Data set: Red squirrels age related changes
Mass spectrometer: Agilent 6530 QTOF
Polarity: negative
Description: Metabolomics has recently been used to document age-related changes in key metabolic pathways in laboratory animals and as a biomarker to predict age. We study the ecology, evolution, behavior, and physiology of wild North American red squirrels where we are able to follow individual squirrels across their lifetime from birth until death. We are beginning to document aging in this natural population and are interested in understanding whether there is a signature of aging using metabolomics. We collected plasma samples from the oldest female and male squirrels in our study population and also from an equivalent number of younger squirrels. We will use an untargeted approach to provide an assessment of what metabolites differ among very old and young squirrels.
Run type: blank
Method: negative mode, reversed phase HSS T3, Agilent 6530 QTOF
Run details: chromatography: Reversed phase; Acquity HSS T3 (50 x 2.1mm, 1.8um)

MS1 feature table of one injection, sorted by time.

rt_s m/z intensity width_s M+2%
1275 663.359 1.5e3 9 -
1276 313.237 1.5e3 5 -
1277 584.357 4.5e3 4 -
1277 383.243 2.9e3 5 -
1277 351.231 4.2e3 4 -
1277 353.230 1.6e3 4 -
1277 373.214 1.4e3 5 -
1278 333.207 3.4e3 5 -
1278 307.187 1.7e3 4 -
1279 293.211 1.6e3 8 -
1279 506.345 1.2e3 3 -
1280 455.248 5.8e3 17 20
1280 364.226 3.5e3 5 -
1280 607.348 1.5e3 4 -
1281 389.270 5.4e3 4 -
1281 665.375 1.8e3 6 33
1282 395.201 2.1e3 4 -
1283 556.331 5.1e3 10 -
1284 377.267 3.0e3 4 -
1284 431.315 1.5e3 4 -
1284 502.272 5.7e3 4 39
1284 197.155 3.9e3 3 -
1284 570.260 1.3e3 3 -
1285 580.290 3.0e3 4 -
1285 611.379 2.3e3 11 -
1285 536.300 2.0e3 4 -
1285 485.310 1.7e3 13 -
1286 337.235 2.2e3 4 -
1286 269.212 4.1e3 4 -
1286 669.278 2.6e3 7 -
1286 266.151 2.0e3 15 -
1287 267.196 7.7e3 4 -
1287 658.359 4.4e3 4 14
1287 339.214 2.9e3 5 -
1288 363.216 1.4e3 4 -
1288 307.201 1.4e3 6 -
1288 445.260 2.7e3 4 -
1288 110.976 2.3e3 161 -
1288 134.864 1.5e3 5 -
1289 315.164 4.2e3 4 -
1289 331.194 1.9e3 6 -
1290 102.955 2.5e3 72 -
1290 378.267 1.3e3 15 -
1291 299.220 2.8e3 6 -
1291 255.632 1.2e3 12 -
1291 385.200 1.9e3 4 -
1291 497.310 1.4e3 17 -
1292 311.220 6.6e3 7 -
1292 132.940 1.6e3 9 -
1293 475.325 4.1e3 3 22
1293 276.160 3.5e3 4 -
1293 485.313 1.8e3 11 -
1293 538.335 1.3e3 4 -
1294 269.212 5.6e3 4 -
1294 753.406 1.7e3 7 -
1294 643.310 2.8e3 4 -
1294 281.248 2.7e3 3 -
1294 470.349 1.8e3 3 -
1295 479.336 4.4e3 4 -
1295 395.153 3.7e3 4 -
1295 376.216 1.9e3 6 -
1295 353.187 4.6e3 4 -
1295 431.204 2.9e3 3 -
1295 414.126 2.6e3 3 -
1295 420.095 2.3e3 4 76
1295 405.260 1.7e3 5 -
1295 425.183 1.6e3 3 -
1295 421.170 1.6e3 2 -
1295 310.210 1.5e3 4 -
1295 495.290 1.4e3 10 -
1295 499.191 1.3e3 3 -
1296 293.212 5.3e3 7 -
1296 378.151 2.5e3 4 -
1296 431.309 1.5e3 8 -
1296 379.164 1.3e3 4 -
1296 651.375 1.9e3 4 -
1297 562.315 7.8e3 7 12
1297 659.146 7.3e3 4 -
1297 563.171 3.3e3 4 40
1298 469.261 2.6e3 5 -
1298 134.864 1.5e3 5 -
1298 315.200 1.4e3 3 -
1298 429.298 1.3e3 3 -
1298 974.526 1.3e3 4 -
1298 914.576 2.7e3 3 25
1298 638.245 2.2e3 4 -
1298 716.264 1.6e3 4 -
1299 570.259 5.7e3 5 38
1299 452.281 4.9e3 3 -
1299 648.274 4.0e3 4 -
1299 584.230 4.0e3 4 -
1299 764.455 3.0e3 4 23
1299 969.570 2.9e3 3 53
1299 598.245 2.6e3 3 -
1299 477.353 2.5e3 3 -
1299 642.257 2.0e3 4 -
1299 706.235 1.3e3 5 -
1299 173.926 2.4e3 23 -
1299 145.926 1.8e3 52 -
1300 134.893 4.0e3 76 -
1300 435.310 2.2e3 4 -
1300 129.936 2.1e3 24 -
1300 475.294 2.3e3 5 -
1300 500.304 1.4e3 5 -
1301 576.288 3.0e3 3 49
1301 317.213 2.3e3 3 -
1301 424.246 2.2e3 3 -
1301 536.298 1.4e3 9 -
1301 551.316 1.4e3 5 -
1301 654.304 1.3e3 3 -
1301 778.517 1.6e3 7 -
1302 524.297 1.8e3 4 -
1302 339.215 1.5e3 5 -
1302 501.308 1.4e3 6 -
1302 307.204 1.3e3 3 -
1302 459.274 7.5e3 4 -
1302 357.208 3.3e3 2 -
1302 449.251 3.2e3 3 -
1302 334.213 2.7e3 4 -
1302 783.575 2.4e3 3 -
1302 428.265 2.2e3 3 -
1302 395.170 1.5e3 2 -
1303 401.192 2.1e3 4 -
1303 269.212 2.0e3 6 -
1303 805.549 1.6e3 4 -
1303 497.318 1.4e3 10 -
1303 355.110 1.3e3 7 -
1303 321.234 1.9e3 2 -
1303 804.538 1.4e3 3 -
1304 528.283 8.4e3 5 -
1304 606.302 3.6e3 4 -
1304 611.379 3.5e3 4 15
1304 455.329 1.7e3 6 -
1304 596.274 1.3e3 5 -
1304 563.171 5.9e3 4 41
1304 365.142 2.8e3 24 -
1305 323.222 2.4e3 18 -
1305 513.290 2.3e3 7 -
1305 352.099 1.5e3 4 -
1305 323.097 1.3e3 3 -
1305 342.070 1.3e3 4 -
1306 299.153 4.3e3 13 -
1306 477.319 2.4e3 8 -
1306 450.262 1.7e3 4 -
1306 531.292 1.4e3 6 -
1306 321.239 2.5e3 3 -
1306 299.218 2.0e3 3 -
1306 481.348 1.8e3 4 -
1306 555.318 1.5e3 3 -
1307 479.336 3.4e3 9 -
1307 247.170 2.6e3 6 -
1307 407.277 1.7e3 14 -
1308 630.303 4.4e3 6 14
1308 521.247 1.9e3 7 -
1308 501.314 1.3e3 6 -
1308 783.578 5.2e3 3 -
1308 908.601 3.8e3 3 -
1308 482.296 3.6e3 4 -
1308 211.170 3.4e3 3 -
1308 620.279 1.8e3 7 -
1308 325.235 1.5e3 4 -
1308 285.241 1.5e3 4 -
1308 805.560 1.3e3 2 -
1309 770.531 2.3e3 3 -
1309 467.298 2.3e3 2 63
1309 711.515 1.6e3 2 -
1309 502.298 1.4e3 5 -
1309 409.292 1.3e3 4 -
1309 932.600 3.6e3 3 -
1309 895.556 2.0e3 4 -
1309 321.235 1.9e3 3 -
1309 436.202 1.8e3 5 -
1309 293.211 1.7e3 4 -
1309 478.167 1.6e3 5 -
1309 500.310 1.3e3 3 -
1309 458.222 1.2e3 3 -
1310 654.303 6.3e3 4 -
1310 446.228 4.9e3 5 -
1310 919.556 4.6e3 3 -
1310 311.168 3.7e3 5 -
1310 860.547 2.5e3 4 -
1310 658.247 2.2e3 4 -
1310 757.491 2.1e3 3 -
1310 377.188 2.1e3 5 -
1310 644.274 2.1e3 5 -
1310 224.064 1.6e3 6 -
1310 722.292 1.5e3 4 -
1310 634.245 1.4e3 4 -
1310 402.155 1.4e3 4 -
1310 279.162 1.3e3 9 -
1310 388.217 1.2e3 5 -
1310 299.096 8.7e3 4 -
1310 267.158 8.0e3 4 -
1310 318.070 7.2e3 3 -
1310 299.147 4.7e3 5 -
1310 328.099 4.0e3 5 -
1310 475.286 3.3e3 3 -
1310 245.175 3.3e3 3 -
1310 320.067 2.7e3 3 -
1310 421.327 2.4e3 3 -
1310 411.219 2.1e3 9 -
1310 335.145 2.1e3 4 -
1310 436.198 1.8e3 6 -
1310 672.264 1.6e3 4 -
1310 102.948 1.3e3 4 -
1311 990.571 4.1e3 3 -
1311 485.234 3.8e3 3 -
1311 507.220 3.6e3 3 -
1311 828.503 2.9e3 3 16
1311 257.130 2.6e3 4 -
1311 966.571 2.1e3 4 30
1311 136.892 1.8e3 59 -
1311 347.101 1.4e3 4 -
1311 557.315 1.3e3 4 -
1311 508.217 1.2e3 4 -
1311 517.245 7.6e3 4 -
1311 239.165 5.1e3 3 -
1311 899.516 2.2e3 3 -
1311 585.233 1.8e3 4 -
1311 132.941 1.6e3 7 -
1311 309.165 1.4e3 6 -
1311 549.182 1.2e3 3 -
1312 556.324 2.7e3 4 -
1312 120.997 1.6e3 4 -
1312 284.223 5.6e3 3 -
1312 516.289 3.3e3 3 -
1312 285.239 2.8e3 5 -
1312 132.938 1.5e3 15 -
1312 397.174 1.5e3 5 -
1312 497.328 1.3e3 6 -
1313 365.231 4.4e3 7 -
1313 243.196 3.4e3 4 -
1313 942.571 2.8e3 3 -
1313 527.194 1.5e3 6 -
1313 333.219 4.0e3 7 64
1313 871.555 2.4e3 4 -
1313 491.337 2.0e3 4 -
1314 624.263 3.7e3 5 13
1314 836.542 1.6e3 6 -
1314 596.276 5.6e3 5 40
1314 610.248 4.8e3 5 -
1314 478.297 4.6e3 4 -
1314 674.291 4.5e3 5 -
1314 664.261 2.0e3 4 -
1314 742.279 1.4e3 5 -
1315 313.238 7.0e3 5 -
1315 405.264 2.0e3 3 -
1315 136.991 1.3e3 3 -
1316 369.213 5.4e3 7 -
1316 812.546 8.8e3 3 25
1316 377.191 5.2e3 3 -
1316 419.155 2.7e3 3 -
1316 451.276 2.7e3 3 -
1316 285.244 2.5e3 4 -
1316 448.158 1.7e3 3 -
1316 503.332 1.5e3 9 -
1316 946.635 1.4e3 3 -
1317 293.212 5.1e3 3 -
1317 301.218 4.0e3 3 -
1317 749.534 3.1e3 3 32
1317 349.238 2.8e3 15 -
1317 467.337 2.3e3 3 -
1317 117.928 2.1e3 59 -
1317 389.231 2.0e3 5 -
1317 132.941 1.6e3 6 -
1317 445.182 1.3e3 7 -
1317 465.280 8.4e3 3 -
1317 337.237 3.0e3 21 -
1318 497.294 4.9e3 3 -
1318 922.617 2.9e3 3 -
1318 619.291 1.8e3 12 -
1318 359.220 1.4e3 7 -
1318 269.212 5.3e3 8 -
1318 325.235 3.5e3 8 20
1318 322.246 3.2e3 5 -
1318 347.229 1.5e3 4 -
1318 102.947 1.3e3 5 -
1319 132.868 1.4e3 20 -
1319 523.356 1.4e3 7 -
1319 400.250 2.9e3 4 -
1319 948.632 1.5e3 3 -
1320 482.352 2.6e3 10 -
1320 690.276 2.5e3 4 36
1320 838.559 2.1e3 4 -
1320 864.567 2.0e3 11 -
1320 505.331 1.9e3 3 -
1320 768.294 1.8e3 3 -
1320 816.490 1.7e3 4 -
1320 840.572 1.4e3 2 -
1320 622.290 7.4e3 3 -
1320 636.262 6.5e3 4 22
1320 353.212 6.5e3 3 -
1320 700.306 5.9e3 4 -
1320 650.277 5.6e3 4 -
1320 504.311 5.1e3 4 -
1320 431.314 4.1e3 7 -
1320 950.647 3.1e3 3 -
1320 694.286 2.8e3 4 -
1320 433.319 2.0e3 3 -
1320 712.259 1.6e3 5 -
1320 762.279 1.6e3 4 -
1321 173.926 2.7e3 9 -
1321 129.937 3.1e3 8 -
1322 383.225 8.7e3 3 -
1322 995.609 4.8e3 3 35
1322 507.325 4.7e3 3 -
1322 385.212 2.2e3 2 -
1322 836.541 1.3e3 2 -
1322 656.317 8.2e3 4 13
1322 594.303 6.3e3 4 -
1322 544.269 3.6e3 3 -
1322 674.279 2.6e3 4 -
1322 957.595 2.3e3 3 -
1322 508.317 2.3e3 5 -
1322 646.289 2.2e3 4 -
1322 660.264 2.1e3 5 -
1322 662.290 1.9e3 3 -
1322 530.297 1.8e3 4 -
1322 466.299 1.6e3 4 -
1322 499.328 1.4e3 6 -
1322 534.241 1.3e3 3 -
1323 602.302 3.5e3 4 38
1323 553.328 2.3e3 6 -
1323 369.232 2.2e3 3 -
1323 724.303 2.2e3 4 -
1323 680.311 1.9e3 4 -
1323 981.595 1.9e3 2 -
1323 343.229 6.6e3 3 -
1323 381.261 5.0e3 5 -
1323 498.321 2.6e3 4 -
1323 215.032 1.3e3 10 -
1324 568.269 4.1e3 3 -
1324 600.210 1.9e3 3 -
1324 438.262 1.3e3 3 -
1324 479.335 4.1e3 13 -
1324 552.330 3.7e3 4 -
1324 591.349 3.3e3 5 -
1324 433.300 3.0e3 3 -
1324 505.350 2.3e3 3 -
1324 592.265 1.8e3 3 -
1325 407.283 2.5e3 5 -
1325 98.939 1.7e3 11 -
1325 483.365 4.0e3 3 -
1325 309.174 3.3e3 13 -
1325 279.164 2.1e3 6 -
1325 321.177 1.7e3 6 -
1325 339.245 1.7e3 5 -
1325 361.237 1.4e3 7 -
1325 462.337 1.3e3 5 -
1326 325.184 2.8e3 5 -
1326 335.219 2.6e3 3 -
1326 379.258 2.3e3 4 -
1326 128.950 2.2e3 37 -
1326 409.290 2.0e3 7 -
1326 463.335 1.9e3 3 -
1326 421.295 1.5e3 14 -
1326 497.338 1.4e3 19 -
1326 368.247 1.3e3 13 -
1326 363.254 7.3e3 3 -
1326 312.173 3.0e3 7 -
1326 333.220 2.6e3 4 -
1326 344.083 2.2e3 2 -
1326 387.251 1.4e3 5 -
1326 405.265 1.3e3 4 -
1326 310.239 1.3e3 4 -
1327 622.292 6.8e3 2 -
1327 700.306 5.3e3 2 -
1327 354.114 4.3e3 3 -
1327 744.517 4.1e3 3 -
1327 365.233 2.7e3 5 -
1327 624.289 2.4e3 2 -
1327 690.279 1.9e3 4 -
1327 882.588 1.5e3 4 -
1327 557.458 1.4e3 3 -
1327 650.276 8.0e3 4 12
1327 636.262 6.7e3 4 -
1327 694.289 2.4e3 3 -
1327 816.570 2.2e3 4 -
1327 383.232 1.9e3 5 -
1327 571.474 1.6e3 3 -
1327 830.501 1.6e3 4 -
1328 279.233 1.7e3 3 -
1328 321.243 1.5e3 4 -
1329 386.197 4.6e3 3 -
1329 818.590 3.7e3 4 17
1329 566.546 2.4e3 4 -
1329 528.309 3.2e3 4 -
1329 602.303 2.7e3 5 48
1329 842.588 1.4e3 6 -
1329 860.548 1.3e3 3 -
1330 576.204 2.1e3 3 -
1330 544.269 6.1e3 3 -
1330 977.566 2.5e3 3 -
1330 953.546 2.0e3 9 -
1330 503.297 1.6e3 2 -
1331 568.266 4.8e3 4 -
1331 363.245 2.6e3 3 -
1331 592.267 1.9e3 4 -
1331 480.313 8.4e3 3 -
1331 439.341 3.9e3 8 -
